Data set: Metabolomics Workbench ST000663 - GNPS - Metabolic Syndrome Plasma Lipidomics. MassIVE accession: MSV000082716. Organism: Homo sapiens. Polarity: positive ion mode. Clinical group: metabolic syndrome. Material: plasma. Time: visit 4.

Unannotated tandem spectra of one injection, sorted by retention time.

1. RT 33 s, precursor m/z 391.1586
331.046[999]
203.043[327]
287.054[266]
269.045[211]
391.156[207]
225.053[138]
166.076[90]
207.046[80]
181.065[79]
251.033[62]
165.069[60]
149.024[58]
349.059[47]
243.071[39]
202.052[29]
195.045[26]
238.115[25]
128.003[23]
201.046[23]
179.046[21]
167.037[21]

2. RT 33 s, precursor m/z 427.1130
344.992[999]
390.982[798]
391.012[665]
262.974[654]
136.937[551]
258.939[325]
247.042[317]
91.063[192]
114.900[144]
367.046[129]
367.073[129]
329.053[122]
262.991[109]

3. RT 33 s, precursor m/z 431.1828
431.184[999]
136.942[414]
370.995[381]
368.989[272]
297.132[220]
353.024[213]
133.062[180]
234.912[130]
193.044[118]
160.899[108]
119.084[62]
234.925[43]

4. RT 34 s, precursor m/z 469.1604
469.158[999]
406.952[277]
452.167[146]
390.983[34]

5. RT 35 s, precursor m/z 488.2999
488.297[999]
74.098[425]
446.024[207]
428.003[122]
119.086[118]
435.351[41]

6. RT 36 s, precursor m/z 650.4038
650.404[999]
219.174[823]
415.210[479]
454.174[191]
432.232[108]
119.085[104]
453.160[64]
281.139[40]
135.079[39]
456.179[37]
236.124[30]
203.145[27]
235.079[22]
236.203[21]

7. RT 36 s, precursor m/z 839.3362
453.165[999]
425.135[230]
839.332[111]
437.194[72]

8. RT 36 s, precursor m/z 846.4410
415.209[999]
432.235[421]
846.436[156]
119.086[128]
281.138[92]
135.081[44]
295.117[24]
397.200[23]

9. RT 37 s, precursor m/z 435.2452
418.218[999]
119.086[288]
120.089[268]
435.247[150]
135.080[94]
136.082[83]
121.092[76]
229.004[57]
417.221[57]
284.146[46]
282.137[41]
137.087[38]
283.148[37]
183.038[30]
297.133[30]
107.085[26]
108.089[24]
165.030[23]

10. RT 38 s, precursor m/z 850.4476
417.216[999]
416.214[825]
418.220[739]
850.448[608]
434.239[499]
415.211[381]
433.238[354]
435.246[329]
119.084[221]
419.214[188]
436.247[156]
120.090[127]
432.230[117]
419.234[81]
435.169[74]
283.141[65]
281.136[58]
135.079[57]
454.177[55]
437.198[54]
453.156[46]
284.144[36]

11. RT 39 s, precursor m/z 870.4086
455.167[999]
456.169[772]
454.169[413]
453.165[212]

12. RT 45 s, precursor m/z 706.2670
706.263[999]
275.038[829]
415.210[179]
292.064[99]
158.977[96]
119.086[77]
135.082[26]
129.069[20]

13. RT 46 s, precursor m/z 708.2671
708.263[999]
277.035[538]
415.210[136]
294.064[64]
160.973[63]
119.086[62]
276.040[52]
275.037[44]
281.135[24]
437.186[24]
129.069[19]
135.077[11]

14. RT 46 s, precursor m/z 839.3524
453.165[999]
425.147[157]
839.347[129]

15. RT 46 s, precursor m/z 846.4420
415.210[999]
432.237[340]
846.438[117]
119.086[110]
281.138[71]
135.080[31]

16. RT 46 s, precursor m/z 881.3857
467.180[999]
453.166[358]
881.379[173]
415.209[54]

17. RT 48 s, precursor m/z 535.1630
453.166[999]
475.148[143]
437.194[131]
535.156[102]
414.956[46]
256.967[35]

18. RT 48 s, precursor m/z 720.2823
306.081[999]
720.282[819]
275.039[768]
158.976[83]
129.071[20]

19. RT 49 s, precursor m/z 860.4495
429.226[999]
446.251[509]
415.210[238]
798.169[132]
860.441[106]
119.084[90]
437.193[85]
432.237[78]
133.102[70]
281.137[37]
295.158[28]
295.120[21]

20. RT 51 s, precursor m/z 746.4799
415.211[999]
332.281[872]
191.180[643]
432.236[302]
297.243[155]
119.085[137]
746.481[110]
153.127[82]
253.223[74]
135.114[72]
437.191[71]
121.103[59]
281.131[57]
135.081[44]
415.255[39]
454.169[36]
306.080[33]
209.191[31]
453.164[27]
331.040[27]
315.256[22]

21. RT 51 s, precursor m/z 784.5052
370.293[999]
784.517[134]
453.172[84]
454.180[77]
311.218[46]
454.163[45]
722.316[35]
415.208[33]
283.121[22]
493.181[22]

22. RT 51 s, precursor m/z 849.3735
435.159[999]
437.194[303]
849.371[167]
416.215[116]
453.170[105]
417.220[99]
415.213[57]
433.237[44]
418.216[39]
432.235[32]
119.086[21]
434.240[20]

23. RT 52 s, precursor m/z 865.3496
453.166[999]
451.150[522]
865.360[132]
451.209[116]
437.190[32]

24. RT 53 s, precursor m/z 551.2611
453.164[999]
491.121[563]
551.266[478]
136.944[65]
513.177[63]
282.983[39]
515.122[25]
509.121[25]
489.154[25]
431.164[23]
357.034[21]

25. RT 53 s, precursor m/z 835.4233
421.208[999]
437.192[393]
453.163[51]
423.154[48]
775.297[38]
451.153[33]

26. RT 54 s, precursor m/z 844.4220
415.213[999]
413.196[646]
432.237[260]
430.221[234]
279.122[174]
281.139[96]
119.087[95]
263.129[61]
133.065[46]
135.081[40]
460.266[35]
453.161[31]
251.125[26]
437.197[26]
395.191[25]
295.112[24]
395.178[24]
782.181[22]

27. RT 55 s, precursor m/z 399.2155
119.085[999]
338.969[642]
235.153[272]
256.961[237]
299.155[177]
339.138[169]
220.120[134]
199.074[94]
356.978[77]
120.083[67]
147.072[62]
381.152[60]
216.944[45]
175.060[41]
174.941[41]
71.050[34]
83.084[28]
157.102[26]
129.051[23]
57.075[23]

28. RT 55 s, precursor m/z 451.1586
451.158[999]
331.132[261]
395.102[204]
387.195[86]
433.161[69]
377.085[68]
434.171[64]
175.014[62]
119.085[46]
321.030[45]
165.029[33]
377.111[31]
339.034[26]
147.018[22]
434.193[21]
275.070[20]
120.089[20]
231.076[19]
369.185[18]
117.008[14]
433.142[12]
349.095[10]

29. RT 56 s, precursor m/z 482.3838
447.348[999]
465.355[827]
429.333[624]
411.319[528]
482.386[447]
401.336[389]
283.176[359]
331.261[250]
422.233[241]
419.351[194]
422.207[185]
279.238[124]
291.238[121]
387.318[121]
199.149[120]
287.150[96]
177.119[95]
393.306[94]
279.226[86]
317.244[84]
465.207[82]
329.253[77]

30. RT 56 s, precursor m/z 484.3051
484.304[999]
88.113[725]
431.359[164]
449.362[164]
403.359[140]
413.339[118]
467.367[106]
431.333[62]
467.340[56]
331.275[47]
385.342[40]
333.279[38]
277.234[34]
69.046[30]
203.138[29]
125.096[23]
209.153[22]
467.389[22]
371.334[20]
149.136[19]
119.085[17]

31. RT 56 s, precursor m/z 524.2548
451.164[999]
395.102[240]
331.130[160]
387.192[95]
433.153[92]
377.091[81]
524.254[74]
507.225[56]
339.037[24]

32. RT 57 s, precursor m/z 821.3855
437.189[999]
407.184[569]
453.166[511]
821.384[432]
423.160[149]
407.126[86]
479.235[47]
435.154[21]
433.181[21]
761.178[21]

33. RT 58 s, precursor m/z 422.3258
349.096[999]
405.159[973]
422.326[510]
293.033[231]
175.015[98]
119.028[27]
227.047[22]

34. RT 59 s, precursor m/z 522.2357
449.149[999]
393.087[454]
337.025[144]
522.239[104]
505.216[65]
260.993[51]

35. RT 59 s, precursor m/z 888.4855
474.285[999]
439.246[955]
415.206[702]
263.129[487]
261.114[400]
432.242[378]
119.087[260]
457.252[257]
473.128[234]
473.255[141]
415.250[125]
454.182[118]
828.098[106]
828.261[106]
456.273[85]
474.116[80]
504.322[69]
111.045[68]
277.105[61]
492.281[61]
397.188[61]
135.079[54]

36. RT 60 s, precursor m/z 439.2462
119.087[999]
261.113[391]
133.064[192]
214.957[178]
256.966[166]
305.174[161]
83.059[73]
88.115[54]
111.049[48]
337.046[42]
132.051[40]
113.062[24]

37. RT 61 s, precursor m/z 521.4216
521.418[999]
504.233[495]
347.298[139]
448.167[125]
189.162[92]
88.114[58]
184.070[54]
171.103[52]
256.960[51]
503.234[43]
503.396[43]
423.152[39]
356.959[39]
400.976[38]
401.010[38]
503.318[32]
503.378[32]
485.407[32]
218.097[31]
219.181[28]
133.089[28]
89.117[27]

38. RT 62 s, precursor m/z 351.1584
277.086[999]
193.065[618]
351.162[328]
233.058[225]
259.071[187]
231.075[128]
221.094[121]
295.094[101]
133.066[83]
202.077[64]
165.069[64]
262.063[58]
149.023[55]
249.078[43]
203.083[39]
276.217[30]
249.094[28]
221.105[27]

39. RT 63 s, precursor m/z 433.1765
416.217[999]
119.086[568]
120.090[254]
135.081[249]
433.180[233]
415.210[149]
136.083[125]
281.149[57]
147.064[38]
91.052[37]
129.051[37]
133.065[30]
414.949[29]
282.145[28]
134.066[25]
117.073[25]
69.037[24]
360.160[22]
107.085[21]

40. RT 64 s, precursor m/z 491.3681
491.363[999]
432.218[150]
371.212[133]
377.270[107]
431.241[82]
265.147[64]
59.064[54]
473.348[40]
473.367[40]
311.182[35]
59.072[32]
389.381[31]
387.004[31]
455.347[25]
449.197[25]
445.174[25]
387.253[23]
371.148[23]
173.099[21]
292.155[20]
474.196[17]
431.105[16]

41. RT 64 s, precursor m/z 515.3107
515.311[999]
59.063[148]
416.211[45]
100.112[16]
119.088[16]
513.659[13]
454.921[13]
498.259[10]
237.171[9]
366.929[8]
120.089[8]
119.029[8]
455.162[6]
439.249[6]

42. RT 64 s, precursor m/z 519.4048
184.073[999]
501.319[541]
185.078[224]
502.221[211]
416.213[208]
104.107[166]
119.087[113]
398.972[105]
459.155[95]
437.197[93]
417.115[82]
415.213[79]
86.098[78]
125.000[76]
423.141[69]
519.405[63]
105.109[62]
446.147[51]
501.392[48]
502.308[45]
483.362[44]
256.967[42]

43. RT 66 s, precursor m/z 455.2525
455.253[999]
59.062[718]
201.084[28]

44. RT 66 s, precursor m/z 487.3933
416.358[999]
434.372[875]
427.160[867]
119.088[534]
357.135[529]
59.065[484]
470.324[455]
425.173[433]
219.133[414]
299.268[363]
281.246[352]
470.252[303]
88.111[296]
407.166[282]
161.135[266]
470.398[228]
452.380[223]
398.347[209]
171.138[183]
470.174[152]
71.085[118]
263.230[113]

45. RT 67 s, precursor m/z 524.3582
524.360[999]
451.162[957]
515.844[348]
395.100[263]
507.220[144]
331.126[137]
507.355[127]
377.087[110]
387.196[96]
104.100[91]
452.786[80]
291.235[64]
71.086[55]
133.086[52]
507.272[51]
395.119[49]
247.209[47]
199.127[40]
85.100[36]
423.129[35]
133.094[28]
273.222[28]

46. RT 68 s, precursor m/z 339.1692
158.994[999]
219.016[741]
98.977[683]
279.042[674]
227.044[593]
283.109[488]
339.172[432]
278.955[411]
219.051[312]
177.008[312]
114.962[251]
159.029[177]
256.957[150]
185.129[128]
256.967[113]
237.058[108]
133.068[108]
112.922[100]
145.058[56]
59.062[36]
172.947[31]
157.097[29]

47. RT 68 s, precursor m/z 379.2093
214.951[999]
258.963[434]
275.013[412]
149.024[356]
276.964[323]
172.942[270]
232.966[214]
101.057[87]
336.971[79]
277.001[72]
274.973[72]
258.940[69]
196.944[45]

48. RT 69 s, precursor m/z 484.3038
88.113[999]
484.299[490]
449.353[390]
431.342[387]
413.336[356]
467.374[304]
88.078[195]
397.193[175]
421.369[169]
403.353[154]
424.130[113]
467.356[107]
431.364[102]
279.232[101]
442.152[81]
293.251[56]
263.129[53]
227.177[50]
402.365[44]
151.109[40]
291.231[37]
273.230[36]

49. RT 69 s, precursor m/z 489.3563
489.353[999]
416.210[204]
472.337[142]
278.116[64]
369.208[59]
277.099[38]
119.091[25]
120.089[20]
281.015[13]

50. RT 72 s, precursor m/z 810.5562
810.555[999]
397.201[747]
793.528[105]
263.128[91]
414.228[37]
291.234[22]
133.086[15]

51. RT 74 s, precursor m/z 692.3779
397.201[999]
279.158[881]
205.085[297]
149.022[270]
263.129[151]
692.386[128]
207.102[78]
119.085[71]
414.229[66]
395.928[25]

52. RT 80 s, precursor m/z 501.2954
501.294[999]
59.063[463]
419.168[60]
89.063[37]

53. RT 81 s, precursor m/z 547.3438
547.351[999]
530.378[643]
184.073[174]
529.371[139]
404.234[121]
292.234[109]
403.235[92]
133.087[80]
291.233[78]
186.078[68]
185.074[60]
247.209[56]
248.208[50]
336.263[48]
529.331[47]
89.062[43]
177.111[38]
165.093[37]
529.353[36]
335.259[31]
121.065[25]
210.119[25]

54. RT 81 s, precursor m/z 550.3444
550.344[999]
491.274[407]
477.229[71]
237.161[64]
184.075[63]
533.275[57]
104.110[46]
185.076[38]
533.297[33]
494.170[26]
119.087[26]
399.209[24]
161.016[22]
311.261[21]
533.323[20]
533.352[20]
147.080[14]
131.085[14]
489.226[13]
447.236[12]
86.098[8]

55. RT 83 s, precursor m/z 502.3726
502.370[999]
485.345[870]
361.272[589]
359.206[353]
484.282[222]
291.230[151]
247.204[116]
165.090[98]
133.085[91]
121.064[74]
89.060[72]
330.279[55]
209.117[51]
177.112[49]
287.240[36]
203.181[34]
335.257[33]
441.236[29]
269.227[28]
459.246[26]
119.084[26]
71.086[24]

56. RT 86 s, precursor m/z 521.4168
184.073[999]
503.331[482]
185.076[273]
104.108[239]
105.111[67]
124.999[59]
338.274[43]
86.098[40]
519.669[24]

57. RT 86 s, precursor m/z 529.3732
529.370[999]
388.289[534]
427.180[399]
469.183[270]
511.298[232]
409.183[202]
388.303[135]
387.286[129]
473.189[122]
403.244[106]
247.204[88]
470.276[81]
291.236[80]
121.063[72]
409.163[63]
469.213[61]
240.984[43]
119.084[41]
473.166[41]
209.114[41]
469.150[40]
443.214[39]

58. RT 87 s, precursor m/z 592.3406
575.403[999]
592.335[735]
533.263[293]
574.398[273]
133.086[128]
292.233[125]
291.231[112]
449.265[102]
448.261[81]
248.209[77]
89.061[75]
293.238[75]
177.113[73]
247.206[63]
165.091[62]
575.243[49]
134.089[44]
121.065[39]
249.210[38]
531.383[36]
575.223[36]
104.107[31]

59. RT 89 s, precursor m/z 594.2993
594.306[999]
534.289[184]
478.254[118]
282.040[50]
431.188[45]
475.207[42]
104.107[41]
162.945[38]
478.280[28]
419.162[24]
419.187[21]
535.270[18]
240.102[16]
180.959[5]

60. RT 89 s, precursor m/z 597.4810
580.171[999]
496.331[841]
184.070[699]
535.295[556]
524.104[524]
537.342[318]
59.062[312]
195.041[256]
580.296[234]
595.458[209]
328.195[207]
580.323[207]
479.253[188]
119.082[162]
537.174[159]
360.074[130]
595.446[126]
317.172[122]
104.108[117]
457.318[110]
120.090[94]
541.141[80]

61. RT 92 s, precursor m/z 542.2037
542.206[999]
483.243[198]
486.148[169]
486.128[127]
223.048[115]
297.129[86]
483.264[75]
215.147[52]
354.060[50]
430.076[49]
430.091[37]
335.197[32]
159.086[22]
335.170[22]
104.108[18]
354.044[11]
336.046[11]
241.063[9]
57.072[9]
83.052[5]

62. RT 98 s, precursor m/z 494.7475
229.004[999]
435.172[803]
184.072[579]
476.367[447]
183.044[415]
477.199[298]
441.372[287]
379.112[266]
309.113[240]
477.214[224]
165.031[219]
458.369[219]
104.105[104]
459.355[73]
431.350[71]

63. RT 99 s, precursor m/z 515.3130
515.312[999]
478.329[193]
104.107[167]
485.777[92]
313.275[57]
431.187[50]
419.191[30]
478.260[29]
184.073[28]
240.099[24]
449.196[21]
162.946[21]
419.256[20]
316.954[15]
476.765[15]
296.057[14]
136.929[13]
260.924[12]
283.259[12]
513.656[10]
163.012[10]
86.097[9]
